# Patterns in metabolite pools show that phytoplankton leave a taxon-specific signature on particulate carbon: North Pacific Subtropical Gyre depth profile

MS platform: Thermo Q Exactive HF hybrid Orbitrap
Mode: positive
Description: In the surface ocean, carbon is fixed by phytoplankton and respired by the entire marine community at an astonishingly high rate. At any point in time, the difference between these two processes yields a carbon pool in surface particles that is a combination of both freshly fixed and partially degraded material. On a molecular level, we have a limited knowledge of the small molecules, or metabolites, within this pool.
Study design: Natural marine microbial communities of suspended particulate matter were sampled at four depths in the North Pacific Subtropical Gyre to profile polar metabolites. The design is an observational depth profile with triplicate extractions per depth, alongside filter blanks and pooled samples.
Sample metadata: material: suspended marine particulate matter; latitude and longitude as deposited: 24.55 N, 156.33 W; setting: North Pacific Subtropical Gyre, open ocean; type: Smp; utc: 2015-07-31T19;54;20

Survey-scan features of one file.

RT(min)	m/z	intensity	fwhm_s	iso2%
2.43	141.047	4.5e5	1	-
2.43	145.050	4.2e5	2	-
2.43	115.039	3.2e5	1	-
2.43	110.060	3.1e5	1	-
2.43	126.055	2.0e5	1	-
2.43	96.045	1.9e5	1	-
2.43	141.054	1.4e5	2	-
2.43	137.065	7.4e4	3	-
2.43	101.035	6.8e4	112	-
2.43	347.168	5.4e4	3	-
2.44	265.155	4.3e5	5	-
2.44	147.066	9.3e4	6	-
2.44	171.102	7.0e4	4	-
2.45	226.975	7.4e4	96	-
2.46	190.072	6.3e4	4	-
2.47	214.064	6.1e4	3	-
2.49	202.180	1.3e5	4	-
2.49	180.575	8.3e4	4	-
2.49	171.102	6.1e4	2	-
2.50	111.044	2.6e5	2	-
2.51	216.095	1.8e5	11	-
2.51	94.547	2.5e5	11	-
2.51	152.057	1.6e5	4	-
2.52	171.102	5.9e4	2	-
2.53	238.130	5.2e4	83	-
2.54	100.040	4.5e5	140	-
2.54	101.108	8.1e4	160	-
2.55	214.115	7.7e4	23	-
2.55	171.102	5.6e4	2	-
2.55	214.064	6.8e4	5	-
2.56	245.186	6.7e5	5	-
2.56	180.574	5.8e4	3	-
2.58	295.165	2.5e5	5	-
2.59	216.096	1.7e5	10	-
2.59	171.102	5.8e4	2	-
2.60	131.534	5.1e4	42	-
2.60	118.098	7.3e4	138	-
2.60	180.575	6.2e4	4	-
2.61	94.546	2.4e5	10	-
2.62	171.101	6.7e4	1	-
2.62	206.067	6.0e4	3	-
2.62	180.574	5.7e4	7	-
2.63	145.050	7.4e5	1	-
2.63	111.044	7.2e5	1	-
2.63	109.029	6.1e5	1	-
2.63	129.055	5.5e5	1	-
2.63	115.039	5.4e5	1	-
2.63	141.047	3.5e5	1	-
2.63	97.040	8.9e4	152	-
2.63	137.065	7.4e4	3	-
2.63	153.055	5.3e4	1	-
2.67	292.129	9.7e4	5	-
2.68	148.977	8.9e4	151	-
2.68	123.117	5.7e4	92	-
2.69	109.029	5.5e5	1	-
2.69	145.050	5.5e5	1	-
2.69	129.055	3.7e5	1	-
2.69	115.039	3.4e5	1	-
2.69	141.047	2.5e5	2	-
2.69	180.160	1.5e5	1	-
2.69	183.989	1.0e5	66	-
2.69	171.102	7.3e4	6	-
2.69	137.065	5.5e4	2	-
2.70	142.053	5.5e4	3	-
2.71	122.045	5.9e4	99	-
2.71	105.066	6.4e4	117	-
2.72	287.190	1.7e5	4	-
2.74	356.192	6.3e5	5	-
2.74	339.165	1.9e5	4	-
2.74	298.186	1.7e5	4	-
2.74	303.142	1.7e5	4	-
2.74	281.160	1.3e5	4	-
2.74	326.218	1.0e5	4	-
2.74	361.147	6.7e5	4	-
2.74	384.223	3.6e5	6	-
2.74	110.522	2.0e5	6	-
2.75	444.163	7.6e4	3	-
2.75	180.575	5.9e4	7	-
2.75	214.064	6.1e4	9	-
2.75	171.102	5.7e4	3	-
2.76	142.052	7.1e4	6	-
2.76	141.047	3.1e5	2	-
2.76	135.077	2.2e5	148	-
2.76	110.522	1.7e5	3	-
2.76	262.119	1.0e5	5	-
2.76	91.059	8.8e4	115	-
2.76	271.227	7.0e4	155	-
2.76	189.060	6.9e4	8	-
2.76	130.069	6.7e4	136	-
2.76	222.675	6.5e4	56	-
2.77	123.056	7.0e5	2	-
2.77	113.024	5.7e5	1	-
2.77	129.055	5.7e5	1	-
2.77	115.039	4.7e5	1	-
2.77	99.045	3.1e5	1	-
2.77	124.040	2.1e5	1	-
2.77	126.055	1.4e5	1	-
2.77	141.055	1.2e5	2	-
2.77	97.029	9.6e4	1	-
2.77	184.986	9.2e4	161	-
